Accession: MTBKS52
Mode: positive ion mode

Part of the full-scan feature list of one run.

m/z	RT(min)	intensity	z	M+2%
169.978	11.90	1.0e1	-	-
128.953	11.91	2.5e1	-	-
322.299	11.91	2.4e1	-	-
102.505	11.91	5.1e0	-	-
183.991	11.91	4.1e0	-	-
102.010	11.91	3.0e0	-	-
358.263	11.92	1.1e1	-	-
112.970	11.92	9.4e0	-	-
113.515	11.92	5.0e0	-	-
171.994	11.93	1.2e1	-	-
468.416	11.93	9.6e0	-	-
130.009	11.93	7.1e0	-	-
146.976	11.93	7.1e0	-	-
116.977	11.93	3.0e0	-	-
454.390	11.94	3.0e1	-	-
423.339	11.94	2.9e1	-	-
402.304	11.94	2.1e1	-	-
260.888	11.94	5.1e0	-	-
423.332	11.95	3.2e1	-	-
114.016	11.95	8.1e0	-	-
112.320	11.95	3.0e0	-	-
496.347	11.96	9.4e0	-	-
144.993	11.96	8.2e0	-	-
586.452	11.96	4.1e0	-	-
165.985	11.97	2.0e1	-	-
153.979	11.97	8.5e0	-	-
460.339	11.97	5.1e0	-	-
542.421	11.97	1.0e1	-	-
258.894	11.97	8.1e0	-	-
393.306	11.98	1.0e1	-	-
111.966	11.98	4.5e0	-	-
108.024	11.98	4.1e0	-	-
241.885	11.99	3.1e1	-	-
441.363	11.99	1.8e1	-	-
490.343	11.99	6.9e0	-	-
133.088	11.99	3.0e0	-	-
115.967	12.00	2.4e1	-	-
484.392	12.01	3.5e1	-	-
352.303	12.01	1.3e1	-	-
140.953	12.01	1.1e1	-	-
128.951	12.02	3.1e1	-	-
142.988	12.02	1.1e1	-	-
178.997	12.02	8.8e0	-	-
110.518	12.02	8.1e0	-	-
167.997	12.02	7.1e0	-	-
109.020	12.02	4.1e0	-	-
468.394	12.03	1.7e1	-	-
112.660	12.03	5.1e0	-	-
391.280	12.03	4.1e0	-	-
243.885	12.04	2.2e1	-	-
305.276	12.05	1.1e1	-	-
137.967	12.05	8.1e0	-	-
580.292	12.05	4.1e0	-	-
102.033	12.05	4.1e0	-	-
143.964	12.06	3.5e1	-	-
277.186	12.06	2.1e1	-	-
130.971	12.06	2.0e1	-	-
139.019	12.06	4.9e0	-	-
147.967	12.06	4.1e0	-	-
379.312	12.07	3.8e1	-	-
186.967	12.07	3.5e1	-	-
115.967	12.07	2.9e1	-	-
100.013	12.07	1.4e1	-	-
393.323	12.07	1.3e1	-	-
101.072	12.07	1.3e1	-	-
380.337	12.08	3.4e1	-	-
454.381	12.08	3.3e1	-	-
423.336	12.08	2.5e1	-	-
109.974	12.08	3.0e0	-	-
243.888	12.09	2.1e1	-	-
402.297	12.09	1.6e1	-	-
322.296	12.09	1.0e1	-	-
415.306	12.10	3.3e1	-	-
113.015	12.10	2.5e1	-	-
145.957	12.10	1.4e1	-	-
488.362	12.11	9.1e0	-	-
441.379	12.11	8.1e0	-	-
117.962	12.12	1.0e1	-	-
446.313	12.13	1.1e1	-	-
529.444	12.13	6.1e0	-	-
424.351	12.13	2.8e1	-	-
100.015	12.13	1.3e1	-	-
246.895	12.13	3.0e0	-	-
130.970	12.14	2.4e1	-	-
481.346	12.14	5.1e0	-	-
108.021	12.14	3.0e0	-	-
383.278	12.14	3.0e0	-	-
349.301	12.15	2.9e1	-	-
142.988	12.15	1.5e1	-	-
425.361	12.15	1.0e1	-	-
110.958	12.15	6.1e0	-	-
576.396	12.15	4.1e0	-	-
258.889	12.16	9.1e0	-	-
159.962	12.16	6.6e0	-	-
313.235	12.17	1.8e1	-	-
327.259	12.17	1.0e1	-	-
111.963	12.17	9.8e0	-	-
224.986	12.17	5.1e0	-	-
171.989	12.17	5.1e0	-	-
353.311	12.17	3.0e0	-	-
